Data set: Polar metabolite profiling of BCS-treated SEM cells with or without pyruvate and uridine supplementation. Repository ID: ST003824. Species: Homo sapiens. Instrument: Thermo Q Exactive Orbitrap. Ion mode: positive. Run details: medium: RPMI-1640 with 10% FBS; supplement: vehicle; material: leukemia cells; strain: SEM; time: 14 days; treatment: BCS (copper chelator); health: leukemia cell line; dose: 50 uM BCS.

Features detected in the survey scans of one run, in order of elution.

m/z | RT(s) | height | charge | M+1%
192.086 | 194 | 6.2e4 | - | -
96.044 | 194 | 6.1e4 | - | -
138.055 | 194 | 5.3e4 | - | -
141.065 | 194 | 5.1e4 | - | -
173.092 | 194 | 5.0e4 | - | -
498.878 | 196 | 5.5e5 | 1 | 19
188.128 | 196 | 4.1e5 | - | -
942.810 | 196 | 1.0e5 | 1 | 46
472.913 | 196 | 9.0e4 | - | -
263.095 | 196 | 8.8e4 | - | -
97.076 | 196 | 7.5e4 | - | -
926.817 | 196 | 7.4e4 | - | -
188.091 | 196 | 7.2e4 | - | -
136.087 | 196 | 5.3e4 | - | -
310.127 | 196 | 3.8e4 | - | -
194.117 | 197 | 1.5e5 | - | -
124.112 | 197 | 1.5e5 | - | -
313.102 | 197 | 8.6e4 | - | -
290.122 | 197 | 7.5e4 | - | -
200.091 | 197 | 6.1e4 | - | -
164.066 | 197 | 5.8e4 | - | -
135.080 | 197 | 5.6e4 | - | -
215.138 | 197 | 5.0e4 | - | -
484.898 | 199 | 2.5e5 | 1 | 17
243.111 | 199 | 1.8e5 | - | -
250.093 | 199 | 1.5e5 | - | -
662.017 | 199 | 1.5e5 | 1 | 28
148.096 | 199 | 7.6e4 | - | -
242.222 | 199 | 5.4e4 | - | -
932.827 | 199 | 4.9e4 | - | -
185.164 | 199 | 4.5e4 | - | -
304.247 | 199 | 4.2e4 | - | -
240.086 | 200 | 3.2e5 | - | -
270.154 | 200 | 8.2e4 | - | -
601.051 | 200 | 5.5e4 | - | -
243.054 | 200 | 4.9e4 | - | -
457.301 | 200 | 4.6e4 | - | -
136.075 | 200 | 3.9e4 | - | -
599.054 | 202 | 2.8e5 | - | -
247.166 | 202 | 2.8e5 | - | -
721.500 | 202 | 1.3e5 | - | -
154.086 | 202 | 9.4e4 | - | -
187.071 | 202 | 7.1e4 | - | -
272.112 | 202 | 6.4e4 | - | -
448.231 | 202 | 6.2e4 | - | -
400.253 | 202 | 4.9e4 | - | -
434.332 | 202 | 4.9e4 | - | -
140.070 | 202 | 4.5e4 | - | -
555.923 | 202 | 3.9e4 | - | -
253.104 | 203 | 2.5e5 | - | -
253.127 | 203 | 1.3e5 | - | -
906.889 | 203 | 1.0e5 | - | -
97.652 | 203 | 9.1e4 | - | -
548.009 | 203 | 7.2e4 | - | -
239.175 | 203 | 5.4e4 | - | -
109.101 | 203 | 5.2e4 | - | -
174.148 | 203 | 5.1e4 | - | -
162.076 | 203 | 4.8e4 | - | -
227.211 | 203 | 4.6e4 | - | -
251.200 | 203 | 3.7e4 | - | -
900.852 | 205 | 1.1e5 | 1 | 45
327.046 | 205 | 9.9e4 | - | -
241.059 | 205 | 9.8e4 | - | -
272.060 | 205 | 8.4e4 | - | -
559.994 | 205 | 6.3e4 | - | -
125.107 | 205 | 6.1e4 | - | -
528.909 | 205 | 5.9e4 | - | -
139.086 | 205 | 5.5e4 | - | -
365.205 | 205 | 4.9e4 | - | -
204.086 | 205 | 4.9e4 | - | -
343.003 | 205 | 4.8e4 | - | -
928.815 | 205 | 4.2e4 | - | -
881.868 | 206 | 2.7e5 | - | -
147.076 | 206 | 1.5e5 | - | -
289.077 | 206 | 9.9e4 | - | -
137.071 | 206 | 8.6e4 | - | -
482.403 | 206 | 5.5e4 | - | -
171.101 | 206 | 4.8e4 | - | -
222.112 | 206 | 4.2e4 | - | -
283.077 | 206 | 4.2e4 | - | -
905.887 | 208 | 2.5e5 | - | -
136.061 | 208 | 2.5e5 | - | -
532.013 | 208 | 1.9e5 | 1 | 32
600.057 | 208 | 8.9e4 | - | -
269.210 | 208 | 8.8e4 | - | -
877.909 | 208 | 8.5e4 | - | -
87.044 | 208 | 6.2e4 | - | -
85.028 | 208 | 5.7e4 | - | -
158.190 | 208 | 5.6e4 | - | -
205.190 | 208 | 5.3e4 | - | -
73.028 | 208 | 5.3e4 | - | -
172.116 | 209 | 1.4e5 | - | -
907.884 | 209 | 9.8e4 | - | -
913.842 | 209 | 9.5e4 | - | -
377.164 | 209 | 8.1e4 | - | -
681.475 | 209 | 7.6e4 | - | -
271.044 | 209 | 6.5e4 | - | -
97.101 | 209 | 5.7e4 | - | -
282.115 | 209 | 4.1e4 | - | -
526.430 | 209 | 3.9e4 | - | -
894.843 | 211 | 2.5e5 | 1 | 32
290.086 | 211 | 1.5e5 | - | -
97.652 | 211 | 1.2e5 | - | -
450.918 | 211 | 9.8e4 | - | -
422.975 | 211 | 9.3e4 | - | -
139.050 | 211 | 9.3e4 | - | -
84.508 | 211 | 6.9e4 | - | -
134.081 | 211 | 5.6e4 | - | -
169.122 | 211 | 5.5e4 | - | -
137.096 | 211 | 4.5e4 | - | -
124.075 | 211 | 4.4e4 | - | -
121.039 | 211 | 4.1e4 | - | -
882.863 | 212 | 1.3e5 | 1 | 33
209.101 | 212 | 1.0e5 | - | -
157.071 | 212 | 9.6e4 | - | -
354.335 | 212 | 7.2e4 | - | -
207.017 | 212 | 5.8e4 | - | -
256.227 | 212 | 5.2e4 | - | -
609.911 | 212 | 4.9e4 | - | -
461.205 | 212 | 4.9e4 | - | -
326.252 | 212 | 4.5e4 | - | -
256.154 | 212 | 4.3e4 | - | -
549.951 | 212 | 4.3e4 | - | -
100.039 | 212 | 4.2e4 | - | -
780.580 | 212 | 4.2e4 | - | -
202.107 | 212 | 4.1e4 | - | -
168.138 | 212 | 3.9e4 | - | -
167.081 | 214 | 2.5e5 | - | -
347.143 | 214 | 2.2e5 | - | -
461.357 | 214 | 1.3e5 | - | -
647.454 | 214 | 1.2e5 | - | -
97.101 | 214 | 7.2e4 | - | -
201.086 | 214 | 6.6e4 | - | -
87.104 | 214 | 5.7e4 | - | -
193.001 | 214 | 5.6e4 | - | -
186.112 | 214 | 5.0e4 | - | -
175.144 | 214 | 4.9e4 | - | -
718.531 | 214 | 4.8e4 | - | -
368.262 | 214 | 4.4e4 | - | -
506.255 | 214 | 4.4e4 | - | -
297.241 | 214 | 4.3e4 | - | -
152.070 | 215 | 4.9e5 | - | -
270.315 | 215 | 3.0e5 | 1 | 23
523.954 | 215 | 2.6e5 | 1 | 32
315.087 | 215 | 2.2e5 | - | -
483.906 | 215 | 2.2e5 | - | -
302.049 | 215 | 1.8e5 | - | -
393.063 | 215 | 1.6e5 | - | -
427.102 | 215 | 1.2e5 | - | -
502.242 | 215 | 8.4e4 | - | -
403.303 | 215 | 6.9e4 | - | -
151.111 | 215 | 6.6e4 | - | -
160.096 | 215 | 6.6e4 | - | -
283.189 | 215 | 6.0e4 | - | -
195.137 | 215 | 5.7e4 | - | -
394.350 | 215 | 4.9e4 | - | -
185.117 | 215 | 4.9e4 | - | -
314.090 | 215 | 4.7e4 | - | -
684.195 | 215 | 4.5e4 | - | -
211.132 | 215 | 4.4e4 | - | -
774.625 | 215 | 4.4e4 | - | -
813.611 | 215 | 4.4e4 | - | -
294.205 | 215 | 4.3e4 | - | -
147.080 | 215 | 4.2e4 | - | -
167.033 | 215 | 4.2e4 | - | -
172.169 | 215 | 4.0e4 | - | -
134.060 | 217 | 1.3e5 | - | -
182.065 | 217 | 9.5e4 | - | -
116.070 | 217 | 7.4e4 | - | -
454.923 | 217 | 6.0e4 | - | -
327.076 | 217 | 5.8e4 | - | -
382.022 | 217 | 5.7e4 | - | -
214.070 | 217 | 5.2e4 | - | -
270.115 | 217 | 5.2e4 | - | -
166.086 | 217 | 5.0e4 | - | -
211.096 | 217 | 4.9e4 | - | -
388.252 | 217 | 4.8e4 | - | -
81.044 | 217 | 4.7e4 | - | -
293.174 | 217 | 4.4e4 | - | -
724.521 | 217 | 4.2e4 | - | -
133.101 | 217 | 4.0e4 | - | -
164.055 | 218 | 9.1e4 | - | -
235.007 | 218 | 9.1e4 | - | -
243.054 | 218 | 7.0e4 | - | -
230.247 | 218 | 5.7e4 | - | -
368.423 | 218 | 5.5e4 | - | -
95.060 | 218 | 4.7e4 | - | -
253.179 | 218 | 4.6e4 | - | -
846.894 | 220 | 5.4e5 | 1 | 35
113.071 | 220 | 4.5e5 | - | -
127.086 | 220 | 1.4e5 | - | -
131.033 | 220 | 1.3e5 | - | -
269.046 | 220 | 7.9e4 | - | -
533.993 | 220 | 7.5e4 | - | -
481.939 | 220 | 6.6e4 | - | -
245.193 | 220 | 5.5e4 | - | -
344.226 | 220 | 5.1e4 | - | -
557.990 | 220 | 4.3e4 | - | -
168.065 | 221 | 2.7e5 | - | -
381.018 | 221 | 2.6e5 | - | -
111.055 | 221 | 1.4e5 | - | -
145.072 | 221 | 5.0e4 | - | -
123.091 | 221 | 4.7e4 | - | -
267.083 | 221 | 4.4e4 | - | -
84.508 | 221 | 4.2e4 | - | -
219.174 | 221 | 3.9e4 | - | -
185.164 | 221 | 3.8e4 | - | -
213.098 | 222 | 2.9e5 | - | -
214.090 | 222 | 1.9e5 | - | -
150.054 | 222 | 1.4e5 | - | -
146.117 | 222 | 1.4e5 | - | -
195.076 | 222 | 5.3e4 | - | -
128.107 | 222 | 3.8e4 | - | -
385.047 | 224 | 1.1e5 | - | -
377.143 | 224 | 9.2e4 | - | -
442.910 | 224 | 8.3e4 | - | -
242.283 | 224 | 6.6e4 | - | -
287.221 | 224 | 4.4e4 | - | -
106.049 | 224 | 4.2e4 | - | -
291.252 | 224 | 3.7e4 | - | -
270.060 | 225 | 2.5e5 | - | -
487.003 | 225 | 2.1e5 | 1 | 27
412.934 | 225 | 1.7e5 | - | -
480.947 | 225 | 1.6e5 | - | -
449.979 | 225 | 1.3e5 | - | -
446.945 | 225 | 9.8e4 | - | -
186.076 | 225 | 5.6e4 | - | -
152.128 | 225 | 5.5e4 | - | -
229.063 | 225 | 5.4e4 | - | -
509.921 | 225 | 5.4e4 | - | -
144.101 | 225 | 4.2e4 | - | -
343.294 | 225 | 4.0e4 | - | -
272.112 | 227 | 8.1e4 | - | -
226.074 | 228 | 1.4e5 | - | -
143.081 | 228 | 1.0e5 | - | -
213.086 | 228 | 9.1e4 | - | -
157.072 | 228 | 6.9e4 | - | -
231.097 | 228 | 4.2e4 | - | -
450.971 | 230 | 7.7e4 | - | -
171.076 | 230 | 5.0e4 | - | -
445.733 | 231 | 9.0e4 | - | -
247.087 | 231 | 7.9e4 | - | -
112.075 | 233 | 4.2e4 | - | -
279.179 | 233 | 4.0e4 | - | -
434.332 | 234 | 4.5e4 | - | -
183.013 | 234 | 4.0e4 | - | -
199.026 | 236 | 5.7e5 | 1 | 11
230.138 | 236 | 6.2e4 | - | -
283.174 | 236 | 5.1e4 | - | -
403.117 | 236 | 4.4e4 | - | -
144.982 | 237 | 3.5e5 | - | -
258.079 | 237 | 2.6e5 | - | -
474.008 | 237 | 1.7e5 | 1 | 22
331.145 | 237 | 1.3e5 | - | -
181.016 | 237 | 9.9e4 | - | -
103.050 | 237 | 9.8e4 | - | -
445.722 | 237 | 9.7e4 | - | -
115.050 | 237 | 7.4e4 | - | -
90.547 | 237 | 4.3e4 | - | -
216.122 | 237 | 4.3e4 | - | -
222.112 | 237 | 4.2e4 | - | -
526.431 | 237 | 4.0e4 | - | -
175.082 | 239 | 3.7e5 | - | -
150.112 | 239 | 1.4e5 | - | -
446.035 | 239 | 7.4e4 | - | -
722.503 | 239 | 5.6e4 | - | -
119.085 | 239 | 4.3e4 | - | -
445.943 | 240 | 5.9e5 | - | -
172.060 | 240 | 3.0e5 | - | -
445.934 | 240 | 2.3e5 | - | -
446.219 | 240 | 8.9e4 | - | -
230.065 | 240 | 7.2e4 | - | -
227.127 | 240 | 4.6e4 | - | -
365.205 | 240 | 4.5e4 | - | -
235.153 | 240 | 4.1e4 | - | -
200.091 | 240 | 3.9e4 | - | -
411.942 | 242 | 2.0e5 | - | -
140.107 | 242 | 7.7e4 | - | -
268.103 | 242 | 5.8e4 | - | -
191.067 | 242 | 5.7e4 | - | -
758.211 | 242 | 5.3e4 | - | -
871.934 | 242 | 4.7e4 | - | -
154.049 | 242 | 3.9e4 | - | -
232.081 | 243 | 1.6e5 | - | -
197.128 | 243 | 8.3e4 | - | -
185.117 | 243 | 4.2e4 | - | -
328.108 | 245 | 5.4e4 | - | -
185.164 | 245 | 4.7e4 | - | -
136.075 | 245 | 4.7e4 | - | -
459.991 | 245 | 4.4e4 | - | -
449.967 | 246 | 4.2e5 | - | -
428.949 | 246 | 1.9e5 | - | -
111.493 | 246 | 1.3e5 | - | -
446.224 | 246 | 1.3e5 | - | -
414.226 | 246 | 8.1e4 | - | -
445.734 | 246 | 7.1e4 | - | -
137.045 | 246 | 6.1e4 | - | -
173.055 | 246 | 5.2e4 | - | -
159.112 | 246 | 5.0e4 | - | -
215.066 | 246 | 4.7e4 | - | -
430.947 | 246 | 4.5e4 | - | -
356.278 | 246 | 4.5e4 | - | -
233.174 | 246 | 4.4e4 | - | -
421.320 | 246 | 4.1e4 | - | -
211.096 | 246 | 4.0e4 | - | -
491.981 | 247 | 3.1e5 | - | -
181.090 | 247 | 9.9e4 | - | -
155.045 | 247 | 6.7e4 | - | -
283.078 | 247 | 4.1e4 | - | -
161.066 | 249 | 5.3e4 | - | -
172.141 | 249 | 3.8e4 | - | -
114.055 | 250 | 7.4e4 | - | -
297.133 | 250 | 4.9e4 | - | -
112.039 | 250 | 4.7e4 | - | -
841.939 | 252 | 3.3e5 | - | -
272.185 | 252 | 5.8e4 | - | -
277.200 | 252 | 5.6e4 | - | -
212.954 | 252 | 5.0e4 | - | -
506.254 | 252 | 4.5e4 | - | -
74.060 | 253 | 2.1e5 | - | -
446.017 | 253 | 2.1e5 | - | -
343.112 | 253 | 1.9e5 | - | -
502.003 | 253 | 5.6e4 | - | -
218.081 | 255 | 4.5e4 | - | -
461.204 | 255 | 4.3e4 | - | -
384.292 | 255 | 4.3e4 | - | -
252.050 | 255 | 4.1e4 | - | -
174.039 | 255 | 3.7e4 | - | -
335.104 | 256 | 2.1e5 | 1 | 20
137.065 | 256 | 1.4e5 | - | -
843.937 | 256 | 8.7e4 | - | -
830.897 | 256 | 4.9e4 | - | -
287.221 | 256 | 3.9e4 | - | -
338.340 | 258 | 4.2e5 | - | -
158.190 | 258 | 3.0e5 | - | -
130.049 | 258 | 1.8e5 | - | -
180.101 | 258 | 3.8e4 | - | -
842.942 | 261 | 1.4e5 | - | -
335.005 | 261 | 1.2e5 | - | -
492.984 | 261 | 7.9e4 | - | -
337.001 | 261 | 6.5e4 | - | -
388.251 | 261 | 5.3e4 | - | -
90.108 | 261 | 5.2e4 | - | -
71.085 | 261 | 3.8e4 | - | -
240.152 | 261 | 3.7e4 | - | -
143.081 | 262 | 2.2e5 | - | -
396.958 | 262 | 9.0e4 | - | -
445.732 | 262 | 8.5e4 | - | -
157.097 | 262 | 7.8e4 | - | -
155.081 | 262 | 6.1e4 | - | -
246.113 | 262 | 5.9e4 | - | -
196.125 | 262 | 5.3e4 | - | -
169.122 | 262 | 4.4e4 | - | -
413.786 | 264 | 1.0e5 | - | -
290.122 | 264 | 7.9e4 | - | -
493.979 | 264 | 4.7e4 | - | -
355.004 | 264 | 4.5e4 | - | -
790.614 | 264 | 3.9e4 | - | -
119.085 | 264 | 3.8e4 | - | -
137.059 | 265 | 3.4e5 | - | -
141.113 | 265 | 8.1e4 | - | -
533.442 | 265 | 4.9e4 | - | -
177.054 | 265 | 4.6e4 | - | -
327.076 | 265 | 4.5e4 | - | -
227.102 | 265 | 4.4e4 | - | -
216.195 | 265 | 4.1e4 | - | -
117.084 | 267 | 1.5e5 | - | -
400.240 | 267 | 6.2e4 | - | -
98.984 | 267 | 5.1e4 | - | -
233.174 | 267 | 4.5e4 | - | -
418.945 | 267 | 4.4e4 | - | -
227.163 | 267 | 3.7e4 | - | -
136.056 | 268 | 1.1e5 | - | -
119.035 | 268 | 4.9e4 | - | -
257.069 | 268 | 4.2e4 | - | -
283.078 | 268 | 4.0e4 | - | -
446.223 | 269 | 9.6e4 | - | -
141.113 | 269 | 9.1e4 | - | -
230.174 | 269 | 4.5e4 | - | -
116.143 | 269 | 4.0e4 | - | -
210.133 | 271 | 1.4e5 | - | -
140.107 | 271 | 1.2e5 | - | -
90.108 | 271 | 7.0e4 | - | -
262.200 | 271 | 6.2e4 | - | -
294.226 | 271 | 3.9e4 | - | -
247.114 | 272 | 1.1e5 | - | -
294.053 | 272 | 7.3e4 | - | -
363.170 | 272 | 5.5e4 | - | -
178.072 | 272 | 4.5e4 | - | -
115.050 | 272 | 3.8e4 | - | -
870.938 | 274 | 6.6e4 | - | -
112.075 | 274 | 5.0e4 | - | -
123.091 | 274 | 4.5e4 | - | -
202.107 | 275 | 1.4e5 | - | -
128.107 | 275 | 4.9e4 | - | -
272.185 | 275 | 4.3e4 | - | -
216.122 | 277 | 5.5e4 | - | -
459.973 | 277 | 5.2e4 | - | -
240.151 | 277 | 3.9e4 | - | -
309.125 | 277 | 3.7e4 | - | -
